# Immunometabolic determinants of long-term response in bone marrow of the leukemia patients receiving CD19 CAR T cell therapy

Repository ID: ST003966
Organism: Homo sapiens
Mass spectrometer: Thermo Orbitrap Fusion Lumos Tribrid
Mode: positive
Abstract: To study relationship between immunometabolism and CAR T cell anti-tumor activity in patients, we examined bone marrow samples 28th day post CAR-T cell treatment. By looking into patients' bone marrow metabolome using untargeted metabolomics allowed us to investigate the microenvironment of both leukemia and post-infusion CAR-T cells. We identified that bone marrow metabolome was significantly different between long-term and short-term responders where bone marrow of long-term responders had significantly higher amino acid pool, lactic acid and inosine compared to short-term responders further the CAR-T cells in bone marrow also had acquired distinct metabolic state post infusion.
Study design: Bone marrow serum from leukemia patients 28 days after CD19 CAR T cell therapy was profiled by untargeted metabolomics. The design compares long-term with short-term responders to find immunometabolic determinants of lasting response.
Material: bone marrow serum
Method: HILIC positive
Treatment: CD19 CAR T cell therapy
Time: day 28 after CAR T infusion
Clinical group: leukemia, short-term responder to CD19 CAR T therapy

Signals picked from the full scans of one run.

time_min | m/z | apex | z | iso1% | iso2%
4.15 | 172.119 | 1.9e5 | - | - | -
4.15 | 72.044 | 1.9e5 | - | - | -
4.15 | 246.206 | 1.8e5 | - | - | -
4.16 | 114.234 | 4.6e5 | - | - | -
4.17 | 116.066 | 3.9e5 | - | - | -
4.17 | 114.047 | 2.3e5 | - | - | -
4.18 | 396.084 | 3.4e5 | - | - | -
4.18 | 104.992 | 2.6e5 | - | - | -
4.18 | 634.402 | 2.5e5 | - | - | -
4.19 | 114.060 | 1.6e6 | - | - | -
4.19 | 114.084 | 4.1e5 | - | - | -
4.19 | 114.049 | 3.4e5 | - | - | -
4.20 | 709.322 | 1.8e5 | - | - | -
4.21 | 114.058 | 1.9e6 | - | - | -
4.21 | 114.075 | 1.9e6 | - | - | -
4.21 | 114.052 | 5.0e5 | - | - | -
4.22 | 75.100 | 2.2e5 | - | - | -
4.23 | 228.122 | 1.2e6 | - | - | -
4.23 | 114.054 | 6.2e5 | - | - | -
4.23 | 227.138 | 3.9e5 | - | - | -
4.23 | 115.073 | 2.8e5 | - | - | -
4.24 | 148.097 | 2.0e5 | - | - | -
4.25 | 289.047 | 1.0e6 | - | - | -
4.25 | 112.769 | 2.9e5 | - | - | -
4.26 | 115.072 | 9.9e5 | - | - | -
4.26 | 609.398 | 8.3e5 | - | - | -
4.26 | 126.111 | 2.9e5 | - | - | -
4.26 | 300.135 | 2.0e5 | - | - | -
4.27 | 115.386 | 3.0e5 | - | - | -
4.27 | 172.119 | 2.0e5 | - | - | -
4.29 | 86.071 | 6.8e5 | - | - | -
4.29 | 637.429 | 2.5e5 | - | - | -
4.30 | 72.044 | 1.9e5 | - | - | -
4.31 | 178.290 | 1.3e6 | - | - | -
4.31 | 633.398 | 5.7e5 | - | - | -
4.31 | 249.107 | 5.5e5 | - | - | -
4.31 | 610.402 | 3.5e5 | - | - | -
4.32 | 327.050 | 5.8e5 | - | - | -
4.32 | 186.995 | 1.7e5 | - | - | -
4.33 | 102.128 | 1.5e6 | - | - | -
4.33 | 761.586 | 1.9e5 | - | - | -
4.37 | 124.087 | 1.8e6 | - | - | -
4.37 | 499.385 | 2.3e5 | - | - | -
4.38 | 83.060 | 1.9e6 | - | - | -
4.38 | 203.184 | 8.2e5 | - | - | -
4.39 | 112.051 | 8.7e5 | - | - | -
4.40 | 111.055 | 1.4e6 | - | - | -
4.40 | 129.066 | 1.3e6 | - | - | -
4.40 | 96.044 | 3.2e5 | - | - | -
4.41 | 178.289 | 8.3e5 | - | - | -
4.41 | 142.086 | 5.0e5 | - | - | -
4.41 | 371.167 | 2.6e5 | - | - | -
4.42 | 81.045 | 6.0e5 | - | - | -
4.42 | 286.104 | 3.6e5 | - | - | -
4.42 | 264.175 | 3.3e5 | - | - | -
4.42 | 506.274 | 2.2e5 | - | - | -
4.42 | 136.062 | 1.8e5 | - | - | -
4.42 | 138.043 | 1.8e6 | - | - | -
4.42 | 97.076 | 7.7e5 | - | - | -
4.42 | 154.061 | 5.0e5 | - | - | -
4.42 | 230.140 | 3.6e5 | - | - | -
4.42 | 156.138 | 3.1e5 | - | - | -
4.43 | 125.071 | 1.5e6 | - | - | -
4.43 | 274.088 | 1.8e5 | - | - | -
4.43 | 160.031 | 1.7e5 | - | - | -
4.45 | 306.005 | 1.8e6 | - | - | -
4.45 | 129.066 | 1.5e6 | - | - | -
4.45 | 110.035 | 3.8e5 | - | - | -
4.45 | 101.107 | 3.5e5 | - | - | -
4.45 | 268.104 | 3.5e5 | - | - | -
4.45 | 154.072 | 3.1e5 | - | - | -
4.45 | 446.181 | 2.2e5 | - | - | -
4.45 | 394.353 | 1.9e5 | - | - | -
4.45 | 680.480 | 1.8e5 | - | - | -
4.45 | 102.128 | 8.0e5 | - | - | -
4.45 | 482.405 | 2.2e5 | - | - | -
4.46 | 273.084 | 1.5e6 | - | - | -
4.46 | 114.091 | 9.3e5 | - | - | -
4.46 | 218.154 | 2.3e5 | - | - | -
4.47 | 112.051 | 1.2e6 | - | - | -
4.47 | 137.054 | 4.5e5 | - | - | -
4.47 | 99.055 | 4.2e5 | - | - | -
4.47 | 139.050 | 3.4e5 | - | - | -
4.47 | 307.007 | 3.4e5 | - | - | -
4.47 | 137.057 | 3.3e5 | - | - | -
4.47 | 137.036 | 2.3e5 | - | - | -
4.48 | 138.043 | 1.9e6 | 1 | 7 | -
4.48 | 129.066 | 1.7e6 | - | - | -
4.48 | 137.052 | 1.1e6 | - | - | -
4.48 | 251.185 | 2.5e5 | - | - | -
4.48 | 119.035 | 2.4e5 | - | - | -
4.48 | 137.059 | 2.4e5 | - | - | -
4.49 | 350.158 | 3.2e5 | - | - | -
4.49 | 137.056 | 3.1e5 | - | - | -
4.49 | 379.174 | 1.8e5 | - | - | -
4.49 | 198.062 | 1.7e5 | - | - | -
4.49 | 400.342 | 1.7e5 | - | - | -
4.50 | 178.288 | 7.9e5 | - | - | -
4.50 | 104.992 | 4.4e5 | - | - | -
4.50 | 186.994 | 2.7e5 | - | - | -
